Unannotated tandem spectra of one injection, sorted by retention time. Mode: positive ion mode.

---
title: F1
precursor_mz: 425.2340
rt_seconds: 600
x: [281.1345,301.1410,309.1305,315.1183,343.1320,365.1930,366.1954,383.2381,385.1779,386.1796,387.1698]
intensity: [11,7,4,5,13,59,8,13,100,21,4]

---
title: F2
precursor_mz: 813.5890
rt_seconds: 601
x: [184.0738,534.2612,535.2712,536.2753]
intensity: [24,21,100,38]

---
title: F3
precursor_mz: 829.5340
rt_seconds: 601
x: [184.0748,221.0857,281.0503,355.0690,578.3043,647.3776,650.6069,661.3968,662.3980,668.6133,669.6254,691.4011,701.4200,702.4299,703.4149,704.4067,705.4069,719.4337,720.4423,731.4302,741.4424,742.4600,743.4340,744.4344,783.4647,784.4686,811.4940,812.5018]
intensity: [12,6,8,21,18,9,11,10,20,17,8,7,18,100,95,27,6,14,7,8,6,22,62,25,33,18,62,39]

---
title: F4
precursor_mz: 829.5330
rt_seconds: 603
x: [184.0747,221.0844,281.0517,355.0710,519.2906,578.3022,650.6055,662.3931,668.6151,669.6280,701.4221,702.4290,703.4034,704.4066,705.4140,719.4323,731.4351,741.4525,742.4599,743.4382,744.4362,745.4451,783.4651,784.4680,785.4673,811.4958,812.5002,813.4954]
intensity: [8,4,6,22,5,5,7,5,18,7,8,30,89,33,10,4,5,10,28,100,43,13,46,26,6,38,25,5]

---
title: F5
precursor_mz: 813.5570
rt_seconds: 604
x: [184.0728,535.2714,536.2734]
intensity: [19,100,35]

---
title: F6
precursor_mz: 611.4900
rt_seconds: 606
x: [95.0853,121.1015,133.1026,135.1162,147.1165,149.1330,159.1185,161.1332,173.1311,241.1938,257.1913,259.2057,260.2078,261.2209,333.2413,334.2468,335.2581,336.2609,337.2718,519.4207,520.4252,537.4298,538.4299,539.2401,542.3984,593.4568,594.4592,595.4672]
intensity: [11,12,9,11,16,10,12,17,10,28,11,72,16,22,69,17,100,27,12,29,13,23,11,59,9,71,34,9]

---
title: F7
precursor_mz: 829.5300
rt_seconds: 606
x: [184.0740,221.0830,281.0516,355.0701,356.0683,503.1087,650.6105,668.6216,669.6192,702.4199,703.4022,704.4072,742.4577,743.4285,743.4724,744.4407,759.4660,771.4597,783.4629,784.4676,785.4730,811.4952,812.5023,813.4994]
intensity: [10,6,8,22,9,8,9,17,9,5,35,11,15,13,6,5,5,5,100,45,12,40,18,7]

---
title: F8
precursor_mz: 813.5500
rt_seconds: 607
x: [519.2936,535.2733,536.2753]
intensity: [22,100,40]

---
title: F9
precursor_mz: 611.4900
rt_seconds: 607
x: [121.1017,135.1170,147.1177,159.1167,161.1317,173.1333,175.1500,241.1939,257.1895,259.2060,260.2099,261.2215,333.2424,334.2463,335.2575,336.2619,337.2699,519.4191,520.4250,537.4313,538.4330,539.2426,541.3834,593.4557,594.4590,595.4700]
intensity: [5,7,7,6,9,5,5,14,5,33,7,9,33,8,49,13,7,19,8,10,5,100,5,38,17,6]

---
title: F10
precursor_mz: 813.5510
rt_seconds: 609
x: [535.2717,536.2760]
intensity: [100,35]

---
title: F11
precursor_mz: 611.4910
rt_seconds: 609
x: [81.0711,121.1013,133.1027,135.1178,145.1013,147.1178,149.1337,159.1160,161.1330,173.1343,175.1486,241.1936,257.1895,259.2068,260.2090,261.2213,333.2440,334.2472,335.2591,336.2606,337.2747,519.4210,520.4202,537.4331,539.2437,542.4022,593.4548,594.4617]
intensity: [8,9,8,12,8,17,9,8,14,11,9,27,12,63,18,20,59,13,100,17,12,21,15,12,71,8,71,24]

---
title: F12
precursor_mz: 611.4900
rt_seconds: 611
x: [109.1019,133.0995,135.1171,147.1162,149.1320,159.1175,161.1347,171.1107,173.1313,241.1923,257.1910,259.2062,260.2067,261.2190,333.2403,334.2490,335.2579,336.2621,337.2757,357.1464,519.4161,520.4205,531.3812,537.4185,539.2388,571.4924,593.4581,594.4589]
intensity: [14,13,17,15,13,14,14,12,14,28,18,76,25,19,82,18,100,23,12,12,27,18,15,13,35,13,82,33]

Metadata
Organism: Camellia sinensis
Material: green tea
Dataset: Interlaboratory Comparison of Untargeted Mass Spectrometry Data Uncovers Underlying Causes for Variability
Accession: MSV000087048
